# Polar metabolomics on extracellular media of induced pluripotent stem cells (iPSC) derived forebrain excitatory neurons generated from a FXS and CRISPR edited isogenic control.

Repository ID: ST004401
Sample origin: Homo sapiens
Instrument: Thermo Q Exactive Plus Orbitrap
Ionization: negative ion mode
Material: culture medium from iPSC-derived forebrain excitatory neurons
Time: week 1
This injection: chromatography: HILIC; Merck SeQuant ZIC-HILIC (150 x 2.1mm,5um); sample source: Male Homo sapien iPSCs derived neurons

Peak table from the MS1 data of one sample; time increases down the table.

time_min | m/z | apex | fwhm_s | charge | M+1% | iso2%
8.90 | 356.099 | 9.5e4 | 13 | 1 | 23 | -
8.90 | 159.992 | 9.1e4 | 22 | - | - | -
8.90 | 144.014 | 8.7e4 | 28 | - | - | -
8.90 | 199.985 | 4.3e4 | 23 | - | - | -
8.90 | 151.039 | 3.8e4 | 20 | - | - | -
8.90 | 156.029 | 3.8e4 | 7 | - | - | -
8.92 | 147.029 | 1.2e5 | 19 | - | - | -
8.92 | 192.051 | 6.5e4 | 42 | - | - | -
8.92 | 166.009 | 5.4e4 | 19 | - | - | -
8.94 | 190.062 | 5.2e4 | 17 | - | - | -
8.94 | 184.007 | 4.6e4 | 25 | - | - | -
8.94 | 217.084 | 3.6e4 | 6 | - | - | -
8.94 | 78.966 | 3.5e4 | 54 | - | - | -
8.94 | 264.073 | 3.4e4 | 13 | - | - | -
8.97 | 217.073 | 5.4e4 | 64 | - | - | -
8.97 | 180.077 | 4.7e4 | 29 | - | - | -
8.97 | 144.019 | 4.0e4 | 10 | - | - | -
8.97 | 149.035 | 3.9e4 | 10 | - | - | -
8.97 | 231.981 | 3.9e4 | 13 | - | - | -
8.97 | 241.120 | 2.8e4 | 4 | - | - | -
8.99 | 131.081 | 7.5e4 | 13 | - | - | -
8.99 | 115.014 | 7.3e4 | 6 | - | - | -
8.99 | 94.040 | 6.1e4 | 6 | - | - | -
8.99 | 188.093 | 5.4e4 | 35 | - | - | -
8.99 | 79.029 | 5.3e4 | 9 | - | - | -
8.99 | 100.003 | 4.6e4 | 47 | - | - | -
8.99 | 97.003 | 4.2e4 | 6 | - | - | -
8.99 | 91.049 | 4.2e4 | 12 | - | - | -
8.99 | 164.065 | 3.9e4 | 9 | - | - | -
8.99 | 141.030 | 3.8e4 | 19 | - | - | -
8.99 | 126.030 | 3.6e4 | 10 | - | - | -
8.99 | 182.057 | 3.4e4 | 13 | - | - | -
8.99 | 92.032 | 3.3e4 | 6 | - | - | -
8.99 | 162.040 | 3.3e4 | 16 | - | - | -
8.99 | 139.014 | 3.1e4 | 10 | - | - | -
8.99 | 94.971 | 2.8e4 | 9 | - | - | -
9.04 | 158.025 | 4.4e4 | 7 | - | - | -
9.04 | 206.046 | 3.1e4 | 7 | - | - | -
9.04 | 119.035 | 3.1e4 | 7 | - | - | -
9.04 | 144.044 | 3.0e4 | 13 | - | - | -
9.07 | 216.036 | 6.1e4 | 31 | - | - | -
9.07 | 154.011 | 4.9e4 | 9 | - | - | -
9.09 | 122.966 | 5.6e4 | 31 | - | - | -
9.09 | 78.958 | 4.6e4 | 33 | - | - | -
9.09 | 94.037 | 3.9e4 | 172 | - | - | -
9.09 | 194.042 | 3.7e4 | 22 | - | - | -
9.09 | 250.012 | 3.2e4 | 22 | - | - | -
9.11 | 74.992 | 1.4e5 | 51 | - | - | -
9.11 | 122.071 | 5.0e4 | 25 | - | - | -
9.11 | 225.078 | 2.8e4 | 4 | - | - | -
9.14 | 176.043 | 1.9e5 | 49 | - | - | -
9.14 | 151.039 | 4.2e4 | 29 | - | - | -
9.14 | 155.045 | 3.0e4 | 15 | - | - | -
9.19 | 176.082 | 6.0e4 | 10 | - | - | -
9.19 | 215.093 | 5.3e4 | 7 | - | - | -
9.19 | 219.088 | 4.9e4 | 31 | - | - | -
9.19 | 218.104 | 4.7e4 | 31 | - | - | -
9.19 | 232.925 | 4.5e4 | 30 | - | - | -
9.19 | 153.030 | 4.2e4 | 25 | - | - | -
9.19 | 76.003 | 3.5e4 | 6 | - | - | -
9.19 | 234.035 | 3.4e4 | 23 | - | - | -
9.21 | 117.020 | 1.3e5 | 6 | - | - | -
9.21 | 134.071 | 1.0e5 | 35 | - | - | -
9.21 | 158.035 | 9.1e4 | 15 | - | - | -
9.21 | 232.083 | 8.4e4 | 15 | - | - | -
9.21 | 223.073 | 8.2e4 | 3 | - | - | -
9.21 | 213.078 | 7.7e4 | 36 | - | - | -
9.21 | 229.084 | 7.6e4 | 7 | - | - | -
9.21 | 170.046 | 7.5e4 | 6 | - | - | -
9.21 | 115.029 | 7.3e4 | 7 | - | - | -
9.21 | 253.084 | 7.2e4 | 6 | - | - | -
9.21 | 197.083 | 6.3e4 | 32 | - | - | -
9.21 | 143.035 | 6.0e4 | 26 | - | - | -
9.21 | 212.057 | 5.8e4 | 20 | - | - | -
9.21 | 137.046 | 5.8e4 | 10 | - | - | -
9.21 | 104.024 | 5.7e4 | 16 | - | - | -
9.21 | 172.051 | 5.7e4 | 22 | - | - | -
9.21 | 222.915 | 5.5e4 | 20 | - | - | -
9.21 | 220.084 | 5.5e4 | 7 | - | - | -
9.21 | 201.089 | 5.2e4 | 9 | - | - | -
9.21 | 147.055 | 5.0e4 | 12 | - | - | -
9.21 | 189.041 | 4.7e4 | 6 | - | - | -
9.21 | 164.065 | 4.4e4 | 16 | - | - | -
9.21 | 181.051 | 4.3e4 | 7 | - | - | -
9.21 | 218.068 | 4.3e4 | 20 | - | - | -
9.21 | 227.068 | 4.3e4 | 3 | - | - | -
9.21 | 79.029 | 4.0e4 | 9 | - | - | -
9.21 | 94.040 | 4.0e4 | 28 | - | - | -
9.21 | 115.014 | 3.8e4 | 13 | - | - | -
9.21 | 215.057 | 3.5e4 | 9 | - | - | -
9.21 | 84.019 | 3.4e4 | 10 | - | - | -
9.21 | 210.019 | 3.4e4 | 23 | - | - | -
9.21 | 119.035 | 3.3e4 | 12 | - | - | -
9.21 | 263.105 | 3.2e4 | 6 | - | - | -
9.21 | 141.066 | 3.2e4 | 44 | - | - | -
9.21 | 174.954 | 3.2e4 | 20 | - | - | -
9.21 | 97.003 | 3.2e4 | 20 | - | - | -
9.21 | 280.096 | 3.2e4 | 6 | - | - | -
9.21 | 242.068 | 3.1e4 | 7 | - | - | -
9.21 | 221.104 | 3.1e4 | 11 | - | - | -
9.21 | 240.100 | 3.1e4 | 6 | - | - | -
9.21 | 234.099 | 3.0e4 | 13 | - | - | -
9.21 | 123.030 | 3.0e4 | 17 | - | - | -
9.21 | 276.100 | 2.9e4 | 6 | - | - | -
9.21 | 96.984 | 2.9e4 | 9 | - | - | -
9.24 | 274.105 | 3.9e4 | 12 | - | - | -
9.24 | 196.935 | 3.3e4 | 22 | - | - | -
9.24 | 238.870 | 3.0e4 | 31 | - | - | -
9.26 | 117.018 | 1.4e5 | 12 | - | - | -
9.26 | 162.959 | 1.2e5 | 28 | - | - | -
9.26 | 156.942 | 9.9e4 | 29 | - | - | -
9.26 | 180.957 | 7.1e4 | 23 | - | - | -
9.26 | 316.065 | 5.5e4 | 13 | - | - | -
9.26 | 165.074 | 4.0e4 | 10 | - | - | -
9.26 | 76.990 | 3.7e4 | 19 | - | - | -
9.28 | 96.976 | 1.1e5 | 196 | - | - | -
9.28 | 190.017 | 9.8e4 | 26 | - | - | -
9.28 | 147.030 | 8.3e4 | 25 | - | - | -
9.28 | 139.006 | 3.4e4 | 16 | - | - | -
9.31 | 296.038 | 8.3e4 | 16 | - | - | -
9.31 | 194.905 | 7.9e4 | 33 | - | - | -
9.31 | 167.057 | 5.4e4 | 55 | - | - | -
9.31 | 173.957 | 5.3e4 | 26 | - | - | -
9.31 | 149.035 | 4.8e4 | 23 | - | - | -
9.31 | 90.932 | 4.7e4 | 26 | - | - | -
9.31 | 186.067 | 3.4e4 | 10 | - | - | -
9.31 | 231.100 | 3.3e4 | 7 | - | - | -
9.31 | 237.871 | 3.3e4 | 35 | - | - | -
9.31 | 187.073 | 3.1e4 | 7 | - | - | -
9.31 | 215.057 | 2.9e4 | 9 | - | - | -
9.33 | 154.946 | 1.8e5 | 31 | - | - | -
9.33 | 228.932 | 5.9e4 | 23 | - | - | -
9.33 | 77.968 | 5.0e4 | 81 | - | - | -
9.33 | 148.961 | 4.5e4 | 25 | - | - | -
9.33 | 140.965 | 4.0e4 | 29 | - | - | -
9.33 | 181.051 | 3.7e4 | 6 | - | - | -
9.33 | 172.070 | 3.2e4 | 20 | - | - | -
9.33 | 163.050 | 3.1e4 | 6 | - | - | -
9.33 | 163.039 | 3.1e4 | 19 | - | - | -
9.36 | 262.908 | 3.3e4 | 20 | - | - | -
9.36 | 234.872 | 3.0e4 | 17 | - | - | -
9.41 | 392.132 | 1.3e5 | 11 | - | - | -
9.41 | 76.003 | 4.7e4 | 12 | - | - | -
9.41 | 123.030 | 4.1e4 | 12 | - | - | -
9.41 | 240.871 | 3.9e4 | 34 | - | - | -
9.43 | 74.023 | 2.4e5 | 6 | - | - | -
9.43 | 112.984 | 3.7e4 | 10 | - | - | -
9.43 | 168.081 | 2.9e4 | 6 | - | - | -
9.43 | 278.013 | 1.4e5 | 9 | 1 | 6 | -
9.43 | 370.087 | 7.9e4 | 9 | 1 | 23 | -
9.45 | 85.028 | 2.0e5 | 13 | - | - | -
9.45 | 260.999 | 3.3e4 | 10 | - | - | -
9.45 | 406.903 | 3.3e4 | 12 | 1 | 20 | 10
9.48 | 321.094 | 1.0e5 | 12 | - | - | -
9.48 | 120.011 | 5.3e4 | 12 | - | - | -
9.48 | 535.152 | 4.9e4 | 9 | 1 | 21 | -
9.50 | 239.016 | 2.6e5 | 12 | 1 | 10 | 10
9.50 | 256.031 | 4.9e4 | 6 | - | - | -
9.50 | 155.045 | 3.2e4 | 9 | - | - | -
9.51 | 455.042 | 4.1e4 | 13 | 1 | 14 | -
9.53 | 145.013 | 9.5e4 | 26 | - | - | -
9.53 | 247.031 | 7.6e4 | 13 | - | - | -
9.53 | 94.992 | 3.3e4 | 22 | - | - | -
9.55 | 71.012 | 2.4e5 | 10 | - | - | -
9.55 | 73.028 | 1.5e5 | 19 | - | - | -
9.55 | 87.007 | 1.5e5 | 6 | - | - | -
9.55 | 296.013 | 5.5e4 | 29 | - | - | -
9.55 | 165.074 | 4.0e4 | 16 | - | - | -
9.55 | 140.071 | 3.8e4 | 44 | - | - | -
9.55 | 152.001 | 2.8e4 | 7 | - | - | -
9.57 | 193.044 | 2.1e5 | 10 | - | - | -
9.57 | 170.046 | 6.8e4 | 13 | - | - | -
9.57 | 182.046 | 6.4e4 | 13 | - | - | -
9.57 | 143.035 | 6.3e4 | 15 | - | - | -
9.57 | 172.070 | 5.4e4 | 4 | - | - | -
9.57 | 212.057 | 4.9e4 | 13 | - | - | -
9.57 | 215.093 | 4.8e4 | 23 | - | - | -
9.57 | 115.028 | 4.4e4 | 7 | - | - | -
9.57 | 130.929 | 4.3e4 | 173 | - | - | -
9.57 | 227.104 | 4.0e4 | 3 | - | - | -
9.57 | 238.085 | 3.5e4 | 4 | - | - | -
9.57 | 259.095 | 3.5e4 | 4 | - | - | -
9.57 | 231.088 | 3.3e4 | 4 | - | - | -
9.57 | 174.041 | 3.3e4 | 6 | - | - | -
9.57 | 224.057 | 3.1e4 | 4 | - | - | -
9.57 | 240.100 | 3.0e4 | 4 | - | - | -
9.57 | 231.100 | 3.0e4 | 4 | - | - | -
9.60 | 193.021 | 1.1e5 | 23 | - | - | -
9.60 | 193.019 | 6.1e4 | 9 | - | - | -
9.60 | 193.017 | 4.7e4 | 9 | - | - | -
9.60 | 170.081 | 3.1e4 | 6 | - | - | -
9.60 | 158.126 | 3.1e4 | 33 | - | - | -
9.60 | 268.985 | 3.1e4 | 17 | - | - | -
9.60 | 638.040 | 4.6e4 | 22 | - | - | -
9.62 | 604.093 | 2.3e5 | 21 | 1 | 53 | -
9.62 | 193.119 | 1.0e5 | 16 | - | - | -
9.62 | 307.151 | 8.5e4 | 10 | 1 | 15 | -
9.62 | 193.063 | 6.8e4 | 10 | - | - | -
9.62 | 211.046 | 4.0e4 | 19 | - | - | -
9.62 | 102.018 | 3.8e4 | 15 | - | - | -
